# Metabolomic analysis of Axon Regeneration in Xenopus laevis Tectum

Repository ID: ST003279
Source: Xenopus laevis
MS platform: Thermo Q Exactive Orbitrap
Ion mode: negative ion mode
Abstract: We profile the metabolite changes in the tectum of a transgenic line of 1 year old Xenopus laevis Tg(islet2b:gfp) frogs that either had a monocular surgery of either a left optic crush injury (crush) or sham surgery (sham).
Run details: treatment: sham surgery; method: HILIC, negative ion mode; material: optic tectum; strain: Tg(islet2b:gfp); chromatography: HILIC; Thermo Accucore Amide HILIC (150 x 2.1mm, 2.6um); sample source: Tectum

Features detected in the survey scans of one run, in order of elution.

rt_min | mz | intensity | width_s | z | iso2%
3.83 | 303.050 | 5.0e4 | 14 | - | -
3.83 | 452.279 | 4.7e4 | 21 | - | -
3.85 | 612.331 | 2.3e5 | 19 | 1 | -
3.85 | 588.331 | 1.3e5 | 20 | 1 | -
3.85 | 556.318 | 6.1e4 | 18 | - | -
3.87 | 231.932 | 3.7e5 | 85 | - | -
3.87 | 586.316 | 8.0e4 | 20 | 1 | -
3.88 | 540.331 | 4.6e5 | 22 | 1 | 7
3.88 | 566.347 | 4.5e5 | 19 | 1 | 6
3.88 | 132.899 | 1.7e5 | 8 | - | -
3.88 | 173.094 | 1.1e5 | 48 | - | -
3.88 | 221.082 | 1.1e5 | 41 | - | -
3.88 | 530.302 | 6.2e4 | 20 | - | -
3.88 | 166.098 | 4.1e4 | 34 | - | -
3.90 | 167.836 | 5.3e5 | 18 | - | -
3.90 | 218.093 | 5.1e5 | 14 | - | -
3.90 | 145.923 | 4.6e5 | 12 | - | -
3.90 | 132.922 | 4.4e5 | 9 | - | -
3.90 | 116.920 | 4.3e5 | 12 | - | -
3.90 | 174.094 | 4.0e5 | 25 | - | -
3.90 | 538.316 | 3.2e5 | 20 | 1 | -
3.90 | 84.950 | 3.2e5 | 14 | - | -
3.90 | 156.056 | 2.1e5 | 7 | - | -
3.90 | 293.176 | 2.0e5 | 45 | 1 | -
3.90 | 264.136 | 1.1e5 | 12 | - | -
3.90 | 135.970 | 8.3e4 | 4 | - | -
3.90 | 187.941 | 4.8e4 | 35 | - | -
3.90 | 230.007 | 4.3e4 | 51 | - | -
3.90 | 528.287 | 3.7e4 | 36 | - | -
3.90 | 260.141 | 3.4e4 | 7 | - | -
3.92 | 189.931 | 4.2e5 | 19 | - | -
3.92 | 160.842 | 2.6e5 | 6 | - | -
3.92 | 568.363 | 4.1e4 | 15 | - | -
3.94 | 118.925 | 4.1e4 | 13 | - | -
3.94 | 254.125 | 3.7e4 | 28 | - | -
3.94 | 881.518 | 3.6e4 | 7 | - | -
3.95 | 267.074 | 2.8e5 | 21 | 1 | -
3.95 | 128.959 | 2.1e5 | 13 | - | -
3.95 | 834.531 | 8.5e4 | 21 | 1 | -
3.95 | 188.897 | 8.3e4 | 8 | - | -
3.97 | 129.055 | 1.1e5 | 74 | - | -
3.97 | 150.041 | 5.0e4 | 12 | - | -
3.97 | 99.008 | 4.1e4 | 39 | - | -
3.99 | 190.928 | 1.8e5 | 7 | - | -
3.99 | 106.040 | 6.7e4 | 8 | - | -
3.99 | 171.102 | 5.3e4 | 80 | - | -
3.99 | 140.912 | 4.7e4 | 12 | - | -
3.99 | 233.155 | 4.6e4 | 13 | - | -
3.99 | 219.845 | 4.3e4 | 10 | - | -
3.99 | 249.942 | 4.0e4 | 29 | - | -
4.01 | 162.086 | 1.1e5 | 71 | - | -
4.01 | 178.977 | 8.1e4 | 13 | - | -
4.01 | 187.860 | 6.2e4 | 17 | - | -
4.01 | 143.107 | 4.3e4 | 20 | - | -
4.02 | 164.835 | 4.2e5 | 8 | - | -
4.02 | 84.950 | 3.7e5 | 4 | - | -
4.02 | 132.867 | 2.3e5 | 16 | - | -
4.02 | 158.978 | 1.8e5 | 24 | 1 | 17
4.02 | 189.858 | 3.9e4 | 13 | - | -
4.04 | 172.091 | 6.8e5 | 13 | 1 | 16
4.04 | 172.090 | 6.0e5 | 6 | 1 | 18
4.04 | 114.016 | 5.4e5 | 5 | - | -
4.04 | 134.864 | 1.6e5 | 16 | - | -
4.04 | 197.803 | 1.1e5 | 10 | - | -
4.04 | 190.894 | 1.1e5 | 6 | - | -
4.04 | 345.184 | 9.9e4 | 8 | - | -
4.04 | 172.065 | 8.7e4 | 3 | - | -
4.04 | 195.806 | 7.5e4 | 19 | - | -
4.04 | 391.189 | 6.1e4 | 16 | - | -
4.04 | 182.988 | 6.0e4 | 14 | - | -
4.04 | 215.132 | 4.5e4 | 10 | - | -
4.04 | 277.145 | 4.4e4 | 14 | - | -
4.04 | 172.993 | 4.0e4 | 29 | - | -
4.04 | 221.842 | 3.5e4 | 14 | - | -
4.04 | 222.830 | 3.3e4 | 19 | - | -
4.04 | 87.728 | 3.3e4 | 17 | - | -
4.06 | 80.974 | 7.2e5 | 6 | - | -
4.06 | 174.955 | 2.8e5 | 10 | - | -
4.06 | 203.947 | 1.5e5 | 32 | - | -
4.06 | 166.832 | 5.0e4 | 8 | - | -
4.08 | 189.931 | 5.4e5 | 13 | 1 | -
4.08 | 84.950 | 3.4e5 | 13 | - | -
4.08 | 132.899 | 2.0e5 | 6 | - | -
4.08 | 136.862 | 6.4e4 | 43 | - | -
4.08 | 117.924 | 4.4e4 | 18 | - | -
4.08 | 159.957 | 4.0e4 | 25 | - | -
4.08 | 241.758 | 3.5e4 | 10 | - | -
4.09 | 188.897 | 1.9e5 | 6 | - | -
4.09 | 137.891 | 1.6e5 | 7 | - | -
4.09 | 168.835 | 4.3e4 | 10 | - | -
4.09 | 172.147 | 3.3e4 | 16 | - | -
4.11 | 142.928 | 2.5e5 | 9 | - | -
4.11 | 145.941 | 2.0e5 | 48 | - | -
4.11 | 179.902 | 1.0e5 | 20 | - | -
4.11 | 172.064 | 6.5e4 | 6 | - | -
4.11 | 195.805 | 6.3e4 | 12 | - | -
4.13 | 179.892 | 1.4e5 | 7 | - | -
4.13 | 146.965 | 7.7e4 | 34 | - | -
4.13 | 188.971 | 6.5e4 | 55 | - | -
4.13 | 169.928 | 5.5e4 | 34 | - | -
4.13 | 293.090 | 4.0e4 | 20 | - | -
4.13 | 192.891 | 3.7e4 | 10 | - | -
4.15 | 164.838 | 3.2e5 | 6 | - | -
4.15 | 167.931 | 1.6e5 | 50 | - | -
4.15 | 135.075 | 1.4e5 | 12 | - | -
4.15 | 189.921 | 1.1e5 | 53 | - | -
4.15 | 352.073 | 8.6e4 | 13 | - | -
4.15 | 186.864 | 8.1e4 | 19 | - | -
4.15 | 244.096 | 7.6e4 | 21 | - | -
4.15 | 90.992 | 5.9e4 | 18 | - | -
4.15 | 192.033 | 5.0e4 | 15 | - | -
4.15 | 328.128 | 3.6e4 | 12 | - | -
4.16 | 173.084 | 7.2e5 | 13 | - | -
4.16 | 132.899 | 6.0e5 | 6 | - | -
4.16 | 286.081 | 5.6e5 | 16 | 1 | -
4.16 | 114.017 | 5.6e5 | 9 | - | -
4.16 | 171.831 | 3.8e5 | 20 | - | -
4.16 | 137.891 | 3.8e5 | 4 | - | -
4.16 | 190.894 | 1.9e5 | 13 | - | -
4.16 | 172.093 | 1.3e5 | 14 | - | -
4.16 | 197.802 | 1.3e5 | 14 | - | -
4.16 | 221.842 | 7.4e4 | 7 | - | -
4.16 | 165.894 | 4.3e4 | 23 | - | -
4.16 | 166.915 | 3.5e4 | 15 | - | -
4.18 | 145.923 | 6.5e5 | 15 | - | -
4.18 | 132.922 | 4.9e5 | 9 | - | -
4.18 | 196.811 | 4.7e5 | 29 | - | -
4.18 | 172.084 | 4.4e5 | 5 | - | -
4.18 | 82.971 | 3.5e5 | 12 | - | -
4.18 | 256.050 | 2.9e5 | 20 | - | -
4.18 | 188.897 | 2.7e5 | 13 | - | -
4.18 | 132.867 | 2.5e5 | 10 | - | -
4.18 | 171.830 | 1.8e5 | 20 | 1 | 76
4.18 | 258.819 | 1.8e5 | 36 | 1 | -
4.18 | 146.921 | 1.8e5 | 20 | - | -
4.18 | 309.102 | 1.6e5 | 20 | 1 | -
4.18 | 182.022 | 1.5e5 | 19 | - | -
4.18 | 250.112 | 1.2e5 | 13 | - | -
4.18 | 135.970 | 1.2e5 | 22 | - | -
4.18 | 236.096 | 1.2e5 | 14 | - | -
4.18 | 151.873 | 1.1e5 | 37 | - | -
4.18 | 195.806 | 1.0e5 | 14 | - | -
4.18 | 184.019 | 5.0e4 | 19 | - | -
4.18 | 135.912 | 4.3e4 | 24 | - | -
4.18 | 181.899 | 4.2e4 | 16 | - | -
4.18 | 252.109 | 4.1e4 | 16 | - | -
4.18 | 240.064 | 3.7e4 | 24 | - | -
4.18 | 118.925 | 3.4e4 | 7 | - | -
4.18 | 105.959 | 3.4e4 | 20 | - | -
4.18 | 153.991 | 3.3e4 | 17 | - | -
4.18 | 329.153 | 3.2e4 | 23 | - | -
4.20 | 163.838 | 5.1e5 | 14 | - | -
4.20 | 253.827 | 1.9e5 | 24 | - | -
4.20 | 213.879 | 1.7e5 | 32 | - | -
4.20 | 256.822 | 1.5e5 | 43 | 1 | -
4.20 | 130.956 | 1.4e5 | 29 | - | -
4.20 | 170.833 | 1.1e5 | 17 | - | -
4.20 | 261.813 | 1.1e5 | 30 | - | -
4.20 | 142.909 | 1.1e5 | 22 | - | -
4.20 | 219.845 | 9.5e4 | 9 | - | -
4.20 | 172.830 | 9.0e4 | 13 | - | -
4.20 | 164.927 | 8.3e4 | 41 | - | -
4.20 | 144.869 | 6.6e4 | 23 | - | -
4.20 | 165.835 | 6.2e4 | 10 | - | -
4.20 | 128.891 | 5.6e4 | 12 | - | -
4.20 | 188.861 | 5.5e4 | 15 | - | -
4.20 | 130.888 | 5.4e4 | 14 | - | -
4.20 | 121.943 | 4.6e4 | 68 | - | -
4.20 | 157.907 | 4.5e4 | 23 | - | -
4.20 | 297.869 | 4.4e4 | 22 | - | -
4.20 | 194.814 | 4.1e4 | 13 | - | -
4.20 | 214.879 | 3.7e4 | 15 | - | -
4.20 | 150.886 | 3.6e4 | 15 | - | -
4.20 | 207.830 | 3.5e4 | 13 | - | -
4.22 | 164.835 | 3.5e5 | 6 | - | -
4.22 | 111.019 | 1.7e5 | 62 | - | -
4.22 | 154.898 | 6.3e4 | 23 | - | -
4.22 | 215.877 | 5.6e4 | 41 | - | -
4.22 | 131.915 | 3.6e4 | 14 | - | -
4.23 | 164.839 | 4.2e5 | 7 | - | -
4.23 | 140.912 | 1.3e5 | 32 | - | -
4.25 | 174.045 | 3.2e5 | 6 | - | -
4.25 | 184.074 | 2.6e5 | 5 | - | -
4.25 | 146.866 | 6.3e4 | 28 | - | -
4.27 | 260.816 | 5.3e4 | 23 | - | -
4.29 | 132.899 | 6.7e5 | 7 | - | -
4.29 | 116.920 | 5.8e5 | 19 | - | -
4.29 | 132.922 | 5.7e5 | 8 | - | -
4.29 | 84.950 | 3.1e5 | 7 | - | -
4.29 | 142.928 | 3.1e5 | 4 | - | -
4.29 | 113.925 | 2.6e5 | 20 | - | -
4.29 | 154.868 | 2.5e5 | 15 | - | -
4.29 | 179.892 | 2.4e5 | 13 | - | -
4.29 | 157.862 | 2.0e5 | 35 | - | -
4.29 | 205.839 | 2.0e5 | 28 | - | -
4.29 | 197.813 | 1.9e5 | 6 | - | -
4.29 | 174.839 | 1.7e5 | 35 | - | -
4.29 | 172.842 | 1.7e5 | 37 | - | -
4.29 | 163.897 | 1.5e5 | 20 | 1 | -
4.29 | 258.047 | 1.0e5 | 21 | - | -
4.29 | 195.816 | 9.9e4 | 5 | - | -
4.29 | 222.080 | 9.5e4 | 13 | - | -
4.29 | 133.923 | 8.2e4 | 8 | - | -
4.29 | 181.889 | 7.5e4 | 29 | - | -
4.29 | 209.833 | 7.3e4 | 23 | - | -
4.29 | 90.991 | 6.3e4 | 12 | - | -
4.29 | 176.836 | 5.4e4 | 36 | - | -
4.29 | 299.866 | 4.9e4 | 22 | - | -
4.29 | 196.842 | 4.2e4 | 20 | - | -
4.29 | 118.926 | 4.1e4 | 7 | - | -
4.29 | 383.158 | 3.7e4 | 12 | - | -
4.29 | 172.077 | 3.6e4 | 14 | - | -
4.29 | 238.913 | 3.5e4 | 13 | - | -
4.30 | 145.923 | 6.6e5 | 6 | - | -
4.30 | 198.808 | 6.4e5 | 28 | - | -
4.30 | 117.918 | 1.6e5 | 21 | - | -
4.30 | 156.865 | 1.4e5 | 17 | - | -
4.30 | 160.935 | 1.4e5 | 16 | - | -
4.30 | 381.161 | 9.4e4 | 6 | - | -
4.30 | 84.008 | 7.1e4 | 8 | - | -
4.30 | 222.030 | 6.1e4 | 24 | - | -
4.30 | 174.964 | 5.1e4 | 16 | - | -
4.30 | 270.016 | 3.9e4 | 6 | - | -
4.32 | 207.836 | 1.7e5 | 21 | - | -
4.32 | 119.946 | 1.2e5 | 63 | - | -
4.32 | 155.910 | 5.2e4 | 18 | - | -
4.32 | 224.027 | 4.9e4 | 13 | - | -
4.34 | 174.045 | 5.0e5 | 21 | 1 | 64
4.34 | 174.955 | 2.7e5 | 17 | - | -
4.34 | 568.269 | 2.2e5 | 23 | - | -
4.34 | 178.039 | 7.4e4 | 21 | - | -
4.34 | 185.077 | 3.7e4 | 22 | - | -
4.35 | 201.064 | 3.5e4 | 26 | - | -
4.37 | 82.953 | 5.5e5 | 9 | - | -
4.37 | 164.836 | 3.2e5 | 12 | - | -
4.37 | 178.977 | 1.0e5 | 9 | - | -
4.37 | 352.073 | 9.1e4 | 9 | - | -
4.37 | 158.846 | 8.2e4 | 29 | - | -
4.41 | 186.071 | 1.1e5 | 28 | - | -
4.41 | 195.806 | 7.2e4 | 12 | - | -
4.41 | 208.119 | 6.4e4 | 20 | - | -
4.42 | 184.074 | 3.8e5 | 22 | - | -
4.42 | 132.922 | 3.0e5 | 6 | - | -
4.42 | 140.985 | 2.6e5 | 16 | - | -
4.42 | 569.272 | 6.9e4 | 27 | - | -
4.44 | 214.135 | 6.8e5 | 10 | - | -
4.44 | 197.802 | 9.5e4 | 9 | - | -
4.46 | 174.955 | 3.0e5 | 48 | - | -
4.49 | 91.011 | 8.2e4 | 6 | - | -
4.49 | 90.991 | 8.1e4 | 4 | - | -
4.49 | 90.993 | 6.9e4 | 5 | - | -
4.51 | 91.014 | 7.4e4 | 5 | - | -
4.51 | 91.007 | 4.9e4 | 6 | - | -
4.51 | 203.082 | 3.9e4 | 26 | - | -
4.53 | 142.928 | 2.6e5 | 15 | - | -
4.53 | 172.084 | 2.5e5 | 27 | - | -
4.53 | 134.896 | 2.2e5 | 7 | - | -
4.53 | 179.892 | 1.9e5 | 13 | - | -
4.53 | 197.803 | 1.8e5 | 7 | - | -
4.53 | 156.056 | 1.3e5 | 13 | - | -
4.53 | 132.867 | 1.3e5 | 4 | - | -
4.53 | 134.890 | 8.9e4 | 8 | - | -
4.53 | 308.990 | 3.4e4 | 15 | - | -
4.53 | 172.099 | 3.2e4 | 9 | - | -
4.55 | 162.838 | 7.3e5 | 16 | - | -
4.55 | 96.959 | 6.8e4 | 40 | - | -
4.56 | 116.003 | 8.5e4 | 9 | - | -
4.58 | 136.898 | 9.5e4 | 5 | - | -
4.58 | 199.799 | 6.6e4 | 6 | - | -
4.58 | 172.111 | 4.2e4 | 7 | - | -
4.60 | 89.023 | 4.8e5 | 24 | 1 | 4
4.60 | 135.075 | 2.8e5 | 22 | - | -
4.60 | 199.035 | 4.1e4 | 9 | - | -
4.63 | 198.808 | 6.0e5 | 13 | - | -
4.63 | 164.839 | 5.2e5 | 17 | - | -
4.63 | 179.892 | 1.9e5 | 9 | - | -
4.63 | 91.014 | 1.2e5 | 5 | - | -
4.63 | 90.994 | 6.5e4 | 19 | - | -
4.63 | 90.979 | 5.8e4 | 7 | - | -
4.63 | 168.836 | 4.3e4 | 19 | - | -
4.63 | 172.117 | 3.8e4 | 17 | - | -
4.63 | 160.838 | 3.7e4 | 14 | - | -
4.65 | 132.922 | 6.5e5 | 14 | - | -
4.65 | 137.891 | 6.3e5 | 9 | - | -
4.65 | 167.836 | 6.2e5 | 4 | - | -
4.65 | 82.953 | 4.8e5 | 13 | - | -
4.65 | 196.811 | 4.7e5 | 12 | 1 | -
4.65 | 142.928 | 2.5e5 | 7 | - | -
4.65 | 194.905 | 1.9e5 | 15 | - | -
4.65 | 136.898 | 9.3e4 | 8 | - | -
4.65 | 189.861 | 5.2e4 | 26 | - | -
4.65 | 87.730 | 3.3e4 | 4 | - | -
4.67 | 140.985 | 1.8e5 | 9 | - | -
4.69 | 91.012 | 8.0e4 | 6 | - | -
4.69 | 91.025 | 7.2e4 | 4 | - | -
4.69 | 182.879 | 3.3e4 | 57 | - | -
4.70 | 129.055 | 1.1e5 | 16 | - | -
4.72 | 94.924 | 2.4e5 | 20 | - | -
4.72 | 134.046 | 8.4e4 | 32 | - | -
4.72 | 70.945 | 5.7e4 | 16 | - | -
4.74 | 116.920 | 6.9e5 | 4 | 1 | 5
4.74 | 156.895 | 4.4e4 | 50 | - | -
4.74 | 141.055 | 3.7e4 | 52 | - | -
4.76 | 162.842 | 6.0e5 | 36 | - | -
4.76 | 164.839 | 5.6e5 | 7 | - | -
4.76 | 138.889 | 2.5e5 | 4 | - | -
4.76 | 188.897 | 1.8e5 | 19 | - | -
4.76 | 256.050 | 1.1e5 | 7 | - | -
4.76 | 102.956 | 1.1e5 | 59 | - | -
4.76 | 133.923 | 9.6e4 | 7 | - | -
4.76 | 100.932 | 7.7e4 | 8 | - | -
4.76 | 318.019 | 7.2e4 | 6 | - | -
4.76 | 235.918 | 5.9e4 | 45 | - | -
4.76 | 219.845 | 5.3e4 | 16 | - | -
4.76 | 118.898 | 4.1e4 | 6 | - | -
4.76 | 122.975 | 3.5e4 | 12 | - | -
4.77 | 145.923 | 7.2e5 | 7 | 1 | -
4.77 | 160.841 | 6.1e5 | 10 | - | -
4.77 | 210.061 | 5.8e5 | 7 | - | -
4.77 | 307.990 | 3.7e5 | 7 | - | -
4.77 | 82.971 | 3.4e5 | 40 | - | -
4.77 | 99.925 | 3.0e5 | 6 | - | -
4.77 | 117.928 | 2.6e5 | 71 | - | -
4.77 | 113.925 | 2.6e5 | 8 | - | -
4.77 | 209.068 | 2.1e5 | 6 | - | -
4.77 | 169.834 | 2.0e5 | 7 | - | -
4.77 | 171.860 | 2.0e5 | 8 | - | -
4.77 | 117.918 | 1.9e5 | 7 | - | -
4.77 | 190.894 | 1.4e5 | 8 | - | -
4.77 | 309.987 | 1.1e5 | 7 | - | -
4.77 | 150.889 | 1.1e5 | 7 | - | -
4.77 | 221.903 | 9.8e4 | 29 | - | -
4.77 | 91.014 | 9.3e4 | 5 | - | -
4.77 | 181.889 | 8.0e4 | 7 | - | -
4.77 | 199.800 | 7.2e4 | 7 | - | -
4.77 | 91.026 | 6.7e4 | 6 | - | -
4.77 | 222.080 | 5.4e4 | 8 | - | -
4.77 | 130.928 | 4.6e4 | 8 | - | -
4.77 | 170.863 | 4.3e4 | 6 | - | -
4.77 | 180.892 | 4.2e4 | 6 | - | -
4.77 | 206.012 | 4.1e4 | 18 | - | -
4.77 | 173.857 | 3.6e4 | 6 | - | -
4.77 | 87.724 | 3.5e4 | 6 | - | -
4.77 | 350.037 | 3.5e4 | 6 | - | -
4.79 | 116.920 | 6.1e5 | 8 | 1 | 6
4.79 | 134.896 | 4.6e5 | 6 | - | -
4.79 | 169.863 | 3.6e5 | 8 | - | -
4.79 | 138.889 | 2.5e5 | 5 | - | -
4.79 | 140.912 | 1.3e5 | 15 | - | -
4.79 | 238.913 | 3.9e4 | 8 | - | -
4.81 | 246.093 | 1.9e5 | 24 | - | -
4.81 | 164.071 | 1.0e5 | 9 | - | -
4.81 | 292.081 | 6.4e4 | 22 | - | -
4.83 | 82.953 | 6.4e5 | 4 | - | -
4.83 | 244.096 | 5.9e5 | 25 | - | -
4.83 | 164.839 | 5.2e5 | 8 | - | -
4.83 | 166.834 | 2.1e5 | 25 | - | -
4.83 | 84.008 | 1.4e5 | 7 | - | -
4.83 | 168.831 | 9.8e4 | 30 | - | -
4.83 | 162.835 | 6.0e4 | 8 | - | -
4.84 | 91.014 | 7.5e4 | 6 | - | -
4.84 | 158.846 | 4.0e4 | 17 | - | -
4.86 | 116.003 | 9.7e4 | 16 | - | -
4.86 | 118.000 | 6.2e4 | 16 | - | -
4.86 | 72.942 | 4.5e4 | 39 | - | -
4.88 | 93.007 | 6.2e5 | 23 | - | -
4.88 | 89.023 | 4.8e5 | 6 | 1 | 11
4.88 | 135.075 | 3.7e5 | 23 | - | -
4.88 | 75.007 | 3.5e5 | 9 | - | -
4.88 | 129.055 | 1.5e5 | 12 | - | -
4.88 | 145.050 | 1.2e5 | 18 | - | -
4.88 | 256.994 | 4.8e4 | 7 | - | -
4.88 | 173.081 | 3.8e4 | 31 | - | -
4.88 | 280.070 | 3.5e4 | 7 | - | -
4.88 | 197.038 | 3.3e4 | 15 | - | -
4.90 | 96.921 | 4.1e4 | 15 | - | -
4.91 | 92.927 | 3.6e5 | 26 | - | -
4.91 | 130.050 | 1.0e5 | 8 | - | -
4.93 | 82.953 | 4.5e5 | 6 | - | -
4.93 | 194.103 | 2.9e5 | 12 | - | -
4.93 | 164.071 | 9.0e4 | 17 | - | -
4.93 | 156.056 | 6.2e4 | 5 | - | -
4.93 | 245.099 | 6.0e4 | 23 | - | -
4.93 | 256.060 | 5.8e4 | 23 | - | -
4.93 | 168.835 | 5.6e4 | 6 | - | -
4.93 | 154.880 | 5.1e4 | 15 | - | -
4.93 | 135.898 | 3.7e4 | 7 | - | -
4.93 | 134.873 | 3.4e4 | 7 | - | -
4.95 | 164.839 | 4.4e5 | 5 | - | -
4.95 | 94.924 | 2.8e5 | 14 | - | -
4.95 | 166.835 | 2.0e5 | 31 | - | -
4.95 | 136.898 | 1.1e5 | 5 | - | -
4.95 | 132.953 | 5.2e4 | 8 | - | -
4.95 | 219.845 | 4.5e4 | 16 | - | -
4.95 | 173.004 | 4.4e4 | 22 | - | -
4.95 | 330.919 | 3.3e4 | 13 | - | -
4.98 | 82.953 | 5.6e5 | 3 | - | -
4.98 | 194.905 | 4.9e5 | 8 | - | -
4.98 | 162.838 | 4.2e5 | 6 | - | -
4.98 | 196.811 | 3.8e5 | 7 | - | -
